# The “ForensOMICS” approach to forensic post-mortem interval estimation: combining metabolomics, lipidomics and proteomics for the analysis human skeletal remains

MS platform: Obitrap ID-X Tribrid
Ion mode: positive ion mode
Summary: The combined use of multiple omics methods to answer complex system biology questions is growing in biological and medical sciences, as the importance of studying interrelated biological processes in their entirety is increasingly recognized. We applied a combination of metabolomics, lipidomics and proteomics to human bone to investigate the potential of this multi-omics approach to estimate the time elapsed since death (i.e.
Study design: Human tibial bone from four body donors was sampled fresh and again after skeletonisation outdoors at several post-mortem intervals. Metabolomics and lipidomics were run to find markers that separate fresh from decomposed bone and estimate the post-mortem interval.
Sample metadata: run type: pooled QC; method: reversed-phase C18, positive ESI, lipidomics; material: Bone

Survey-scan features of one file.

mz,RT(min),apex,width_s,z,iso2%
892.2993,7.87,1.7e6,3,1,67
519.0440,7.87,1.2e6,7,-,-
899.6959,7.87,8.5e5,11,1,-
651.7915,7.87,5.1e5,6,-,-
745.6239,7.88,1.4e6,6,1,-
925.7113,7.88,1.1e6,12,1,-
808.6682,7.88,7.9e5,8,-,-
941.7067,7.89,2.0e6,12,1,-
812.6614,7.89,5.4e5,15,-,-
561.4883,7.90,5.4e5,7,-,-
708.5860,7.92,8.8e5,7,-,-
723.5320,7.92,8.5e5,9,-,-
731.4934,7.92,7.8e5,9,-,-
759.5229,7.92,6.7e5,7,-,-
599.5046,7.92,5.0e5,4,-,-
720.5916,7.95,2.2e6,6,1,16
706.4969,7.95,1.7e6,6,-,-
797.6548,7.95,1.1e6,7,-,-
664.5252,7.95,6.4e5,5,-,-
607.3931,7.95,6.4e5,7,-,-
608.3938,7.95,5.4e5,4,-,-
810.6469,7.96,1.5e6,7,1,-
707.4953,7.96,1.4e6,7,-,-
532.4406,7.96,1.0e6,5,-,-
753.4247,7.96,5.7e5,4,-,-
515.4143,7.97,9.7e5,5,-,-
778.6208,7.97,9.6e5,7,1,-
750.5220,7.97,7.7e5,7,-,-
752.5589,7.98,7.2e5,7,-,-
668.2966,7.98,5.7e5,6,-,-
868.7238,7.99,8.3e5,8,1,-
880.6874,7.99,6.2e5,6,-,-
773.5395,8.00,2.1e6,8,1,-
722.5283,8.00,1.8e6,8,-,-
751.5555,8.00,1.2e6,7,-,-
774.6017,8.00,6.2e5,5,1,-
567.3630,8.00,6.0e5,23,-,-
621.8965,8.00,5.8e5,11,-,-
493.9864,8.00,5.7e5,16,-,-
698.5581,8.01,1.7e6,4,1,-
